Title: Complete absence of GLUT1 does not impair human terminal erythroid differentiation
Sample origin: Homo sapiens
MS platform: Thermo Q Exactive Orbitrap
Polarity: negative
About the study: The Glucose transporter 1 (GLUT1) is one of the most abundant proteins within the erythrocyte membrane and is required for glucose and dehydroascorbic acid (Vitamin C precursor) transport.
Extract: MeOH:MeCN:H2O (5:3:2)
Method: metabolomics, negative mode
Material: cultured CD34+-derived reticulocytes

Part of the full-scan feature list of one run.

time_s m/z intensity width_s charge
133 379.243 6.4e3 6 -
133 418.343 6.4e3 3 -
133 173.044 6.3e3 5 -
133 817.578 5.6e3 5 -
134 390.276 1.6e4 10 -
134 354.202 1.1e4 7 -
134 115.075 8.2e3 3 -
134 118.925 5.4e4 8 -
134 412.171 4.1e4 19 -
134 263.165 3.0e4 3 -
134 197.154 2.7e4 2 -
134 381.195 2.0e4 17 -
134 293.212 1.8e4 7 -
134 378.275 1.1e4 7 -
134 355.248 1.1e4 4 -
134 88.002 7.1e3 2 -
134 365.088 6.6e3 8 -
134 211.045 5.8e4 2 -
134 73.010 3.6e4 2 -
134 118.961 2.8e4 1 -
134 357.246 2.7e4 18 -
134 351.072 1.2e4 16 -
134 548.238 9.3e3 15 -
135 169.033 4.9e4 2 -
135 427.067 2.0e4 2 -
135 514.238 1.5e4 4 -
135 75.989 1.2e4 1 -
135 872.552 1.1e4 4 -
135 409.271 7.7e3 11 -
135 883.533 4.6e4 5 1
135 821.533 4.2e4 5 1
135 405.122 1.4e4 4 -
135 521.219 1.2e4 9 -
135 162.912 1.1e4 11 -
135 285.207 6.5e3 7 -
135 557.348 4.8e4 2 -
135 620.344 3.8e4 2 1
135 593.324 3.3e4 2 -
135 283.227 2.7e4 4 -
135 669.400 2.5e4 2 -
135 249.185 1.3e4 3 -
135 531.247 9.8e3 22 -
136 526.293 2.2e4 5 -
136 833.517 1.3e4 5 -
136 285.243 9.4e3 6 -
136 267.196 5.4e3 2 -
136 294.179 5.1e3 2 -
136 585.342 2.4e4 2 -
136 327.254 1.2e4 2 -
136 311.259 9.0e3 2 -
136 501.281 7.2e3 4 -
136 211.133 7.0e3 2 -
136 443.193 6.7e3 3 -
137 671.416 3.9e4 2 -
137 528.272 3.3e4 3 1
137 773.484 2.5e4 2 1
137 555.332 2.1e4 2 -
137 241.038 1.7e4 3 -
137 687.411 1.6e4 2 -
137 465.337 9.1e3 2 -
137 723.388 8.3e3 2 -
137 575.087 7.6e3 2 -
137 750.407 6.1e3 2 -
137 211.169 9.1e3 6 -
137 847.548 8.6e3 5 -
137 574.091 5.9e3 2 -
138 313.238 5.4e4 3 1
138 377.272 4.9e4 38 -
138 234.149 2.5e4 2 -
138 600.109 1.4e4 4 1
138 772.520 1.4e4 4 -
138 598.370 6.9e3 5 -
138 768.520 6.8e3 4 -
138 848.475 6.6e3 6 -
138 315.058 6.5e3 2 -
138 226.024 6.5e3 3 -
138 225.031 6.2e3 4 -
138 425.185 5.4e4 19 -
138 391.288 4.9e4 27 -
138 295.227 3.7e4 4 -
138 343.267 3.2e4 12 1
138 403.288 3.1e4 10 -
138 363.184 2.2e4 17 -
138 769.501 1.6e4 2 1
138 315.254 1.5e4 3 -
138 468.234 1.3e4 18 -
138 405.303 1.1e4 28 -
138 860.541 1.1e4 6 -
138 593.392 1.1e4 3 -
138 227.056 9.1e3 2 -
138 166.013 9.0e3 10 -
138 415.318 8.8e3 4 -
138 197.013 8.8e3 6 -
138 325.256 8.5e3 12 -
138 161.099 8.0e3 8 -
138 706.571 7.6e3 4 -
138 381.259 7.6e3 14 -
138 330.291 7.2e3 7 -
138 433.262 6.7e3 4 -
138 780.520 6.2e3 3 -
139 264.160 3.0e4 4 -
139 475.321 2.7e4 1 -
139 431.217 1.5e4 4 -
139 185.117 1.2e4 6 -
139 786.505 1.0e4 4 -
139 345.283 1.0e4 8 -
139 173.081 8.4e3 4 -
139 561.379 5.9e3 2 -
139 760.548 5.2e3 3 -
139 602.333 3.4e4 2 -
139 575.314 2.4e4 2 -
139 505.374 2.1e4 2 -
139 573.310 1.1e4 6 -
139 873.564 9.3e3 6 -
140 347.171 2.2e4 2 -
140 669.400 5.4e4 2 1
140 431.211 2.2e4 4 -
140 742.501 1.1e4 4 -
140 149.993 1.1e4 4 -
140 591.390 9.7e3 3 -
140 399.251 7.3e3 4 -
140 289.087 7.0e3 6 -
140 201.076 5.7e3 4 -
141 99.924 5.6e4 8 -
141 339.326 5.3e4 5 1
141 307.202 1.6e4 10 -
141 150.888 1.3e4 2 -
141 145.049 1.2e4 4 -
141 88.002 9.7e3 6 -
141 142.050 8.6e3 6 -
141 130.943 7.8e3 9 -
141 472.223 7.4e3 4 -
141 287.994 7.0e3 4 -
141 85.028 6.5e3 4 -
141 75.007 5.4e3 2 -
141 723.388 2.7e4 2 -
141 750.407 1.8e4 2 -
141 308.197 1.6e4 3 -
141 182.987 8.1e3 2 -
141 137.985 8.0e3 8 -
141 129.018 7.4e3 6 -
141 745.137 7.1e3 6 -
141 171.065 5.8e3 3 -
141 216.054 5.4e3 4 -
141 73.028 5.4e3 3 -
141 582.510 3.6e4 6 1
141 508.191 2.4e4 4 -
141 367.214 2.0e4 15 -
141 426.187 1.6e4 20 -
141 797.533 1.4e4 6 -
141 572.481 1.4e4 7 -
141 413.166 1.3e4 21 -
141 527.253 1.2e4 7 -
141 472.257 1.2e4 8 -
141 535.349 1.1e4 7 -
141 417.303 8.9e3 7 -
141 838.555 8.8e3 6 -
141 525.200 8.6e3 8 -
141 722.972 8.5e3 6 -
141 98.023 6.9e3 7 -
141 126.903 6.5e3 2 -
142 671.416 5.4e4 2 1
142 365.342 4.6e4 5 1
142 467.231 4.2e4 23 -
142 378.292 4.0e4 37 -
142 239.076 2.2e4 8 -
142 341.269 1.5e4 2 -
142 452.293 1.4e4 4 -
142 275.201 1.4e4 2 -
142 353.208 1.4e4 7 -
142 165.018 1.2e4 5 -
142 599.500 1.1e4 4 -
142 705.980 1.0e4 5 -
142 215.092 9.7e3 6 -
142 708.396 9.4e3 2 -
142 554.288 9.0e3 3 -
142 387.293 9.0e3 6 -
142 239.128 8.8e3 4 -
142 596.525 8.8e3 7 -
142 155.070 8.3e3 9 -
142 150.001 8.1e3 4 -
142 367.244 7.1e3 8 -
142 596.120 6.9e3 6 -
142 299.201 5.4e4 2 -
142 225.185 4.3e4 2 -
142 762.508 1.8e4 7 -
142 585.528 1.1e4 9 -
142 122.023 9.0e3 6 -
142 158.125 8.6e3 8 -
142 725.992 7.8e3 4 -
142 110.974 6.3e3 4 -
142 742.539 6.2e3 4 -
143 575.174 2.5e4 2 -
143 593.392 7.7e3 5 -
143 526.293 2.3e4 5 -
143 795.517 1.7e4 5 -
143 561.250 1.7e4 3 -
143 397.332 1.4e4 5 -
143 761.579 1.2e4 5 -
143 392.291 1.1e4 9 -
143 598.370 1.1e4 10 -
143 822.572 9.3e3 10 -
144 227.021 5.3e4 2 -
144 285.065 4.8e4 2 -
144 501.086 4.3e4 2 -
144 211.045 3.5e4 1 -
144 74.988 3.0e4 3 -
144 524.111 3.0e4 2 -
144 225.061 2.9e4 3 -
144 198.063 1.8e4 3 -
144 456.270 1.7e4 4 -
144 92.020 1.4e4 2 -
144 713.488 1.1e4 5 -
144 129.018 8.4e3 2 -
144 301.217 2.2e4 2 -
144 696.956 1.3e4 5 -
144 718.485 1.3e4 2 -
144 596.390 7.7e3 5 -
144 619.484 7.1e3 5 -
144 529.138 2.8e4 4 1
144 431.216 2.6e4 5 -
144 573.310 1.8e4 2 -
144 806.583 1.3e4 6 -
144 521.219 1.2e4 12 -
144 742.501 8.3e3 2 -
144 197.013 7.5e3 3 -
145 683.447 1.3e4 4 -
145 144.044 1.1e4 32 -
145 173.117 8.7e3 10 -
146 450.296 4.7e4 36 -
146 911.564 3.0e4 3 1
146 543.481 2.7e4 1 -
146 823.547 2.5e4 4 -
146 455.276 2.5e4 5 -
146 199.133 2.1e4 2 -
146 373.277 2.1e4 21 -
146 311.259 1.1e4 2 -
146 575.314 1.0e4 2 -
146 755.346 6.0e4 1 1
146 773.356 5.1e4 2 1
146 339.290 2.7e4 3 -
146 539.338 2.5e4 4 -
146 469.283 1.7e4 26 -
146 773.533 1.6e4 3 -
146 527.253 1.0e4 11 -
146 285.243 9.5e3 6 -
146 342.176 9.1e3 3 -
147 242.175 9.6e3 13 -
147 674.129 8.0e3 2 -
147 313.165 7.1e3 3 -
147 277.217 5.3e4 3 1
148 173.081 5.3e4 4 -
148 251.201 1.6e4 2 -
148 481.332 1.5e4 2 -
148 161.099 7.4e3 6 -
148 125.096 7.0e3 3 -
148 159.029 6.0e3 4 -
148 347.259 4.5e4 2 -
148 671.416 1.7e4 2 -
148 158.125 1.0e4 14 -
148 719.482 8.6e3 5 -
148 205.159 7.7e3 3 -
148 409.262 6.8e3 3 -
148 173.117 7.6e3 7 -
148 150.001 6.9e3 3 -
149 392.292 1.1e4 5 -
149 569.496 1.1e4 3 -
149 283.228 9.7e3 2 -
149 409.271 8.7e3 7 -
149 101.932 8.1e3 2 -
149 768.518 6.6e3 3 -
149 158.081 6.5e3 4 -
149 613.333 6.3e4 2 1
149 640.352 3.4e4 2 1
149 513.237 3.2e4 34 -
149 509.260 1.3e4 9 -
149 555.266 9.2e3 3 -
150 138.018 4.8e4 93 -
150 250.144 4.2e4 2 -
150 171.138 4.0e4 2 -
150 150.888 1.8e4 4 -
150 553.353 2.9e4 2 1
150 378.275 1.2e4 17 -
150 116.893 6.1e3 5 -
150 187.060 5.6e3 4 -
150 472.223 1.6e4 8 -
150 687.410 1.5e4 2 -
150 832.512 7.0e3 4 -
151 771.518 5.9e4 4 1
151 837.547 3.6e4 4 -
151 392.308 2.9e4 23 -
151 475.382 2.7e4 4 -
151 861.549 2.5e4 3 1
151 745.503 2.1e4 3 1
151 431.218 1.9e4 2 -
151 613.559 1.7e4 2 -
151 818.590 1.7e4 33 -
151 573.310 1.3e4 6 -
151 605.406 1.2e4 2 -
151 409.253 1.1e4 3 -
151 701.541 1.0e4 2 -
151 185.154 9.9e3 9 -
151 854.590 9.8e3 4 -
151 535.352 9.5e3 7 -
151 155.070 9.4e3 11 -
151 345.283 9.2e3 9 -
151 593.392 9.0e3 6 -
151 83.929 8.1e3 3 -
151 742.501 7.7e3 4 -
151 844.605 7.6e3 2 -
151 617.481 4.7e4 30 -
151 451.290 4.7e4 35 -
151 580.359 4.6e4 30 1
151 535.406 3.9e4 25 -
151 473.220 3.7e4 19 1
151 455.276 2.4e4 5 -
151 571.512 2.3e4 2 -
151 568.361 1.9e4 2 -
151 418.343 1.5e4 4 -
151 778.551 1.3e4 14 -
151 718.989 1.0e4 3 -
151 844.479 1.0e4 2 -
151 381.259 8.9e3 4 -
151 211.133 8.9e3 7 -
151 551.362 7.9e3 4 -
151 93.000 7.4e3 8 -
151 156.065 7.2e3 7 -
151 764.579 6.8e3 2 -
151 255.196 6.4e3 3 -
151 404.328 2.2e4 27 -
151 361.278 1.2e4 22 -
151 248.079 1.1e4 15 -
151 157.049 1.1e4 20 -
151 791.599 1.0e4 13 -
151 197.013 9.7e3 6 -
151 313.238 9.5e3 2 -
151 145.049 9.2e3 3 -
151 379.296 8.8e3 5 -
151 780.567 7.9e3 3 -
151 728.559 7.0e3 8 -
151 116.961 6.2e3 4 -
151 257.139 5.7e3 3 -
152 759.617 9.5e3 11 -
152 122.023 9.1e3 9 -
152 325.275 1.4e4 2 -
152 239.128 8.8e3 6 -
152 289.087 7.4e3 2 -
153 481.302 1.4e4 30 -
153 95.023 1.3e4 32 -
153 201.905 1.0e4 13 -
153 94.923 9.5e3 3 -
153 487.268 8.9e3 8 -
153 423.270 8.8e3 7 -
153 68.012 8.8e3 2 -
153 159.101 8.4e3 5 -
153 199.133 7.1e3 3 -
153 590.382 6.0e3 3 -
153 816.574 1.7e4 17 -
153 330.291 1.2e4 21 -
153 159.918 8.3e3 2 -
153 171.065 8.1e3 4 -
153 785.507 1.5e4 22 -
153 452.293 1.3e4 23 -
153 327.254 9.6e3 2 -
153 213.055 7.8e3 6 -
153 159.974 5.4e3 3 -
154 635.474 3.1e4 2 -
154 295.189 2.0e4 2 -
154 797.533 1.7e4 6 -
154 313.275 1.1e4 2 -
154 653.459 7.9e3 2 -
154 201.076 7.3e3 3 -
154 299.259 5.9e4 2 -
154 306.134 3.2e4 1 -
154 341.269 2.8e4 1 -
154 161.934 2.0e4 19 -
154 726.543 1.0e4 8 -
154 392.319 9.4e3 3 -
154 299.149 7.4e3 3 -
154 179.988 6.9e3 3 -
155 491.316 1.9e4 1 -
155 536.406 1.5e4 15 -
155 101.932 9.8e3 6 -
155 849.596 8.9e3 3 -
155 162.930 6.3e3 3 -
155 798.534 8.5e3 4 -
155 787.672 5.5e3 1 -
155 777.547 4.3e4 38 -
155 461.115 2.4e4 9 1
155 475.327 1.5e4 2 -
155 745.138 1.3e4 9 -
155 704.597 1.2e4 12 -
155 619.481 8.1e3 3 -
155 399.251 6.5e3 5 -
156 556.304 4.2e4 3 1
156 594.374 2.5e4 16 -
156 696.957 1.7e4 12 -
156 889.571 1.5e4 3 -
156 405.286 1.4e4 16 -
156 584.515 1.3e4 3 -
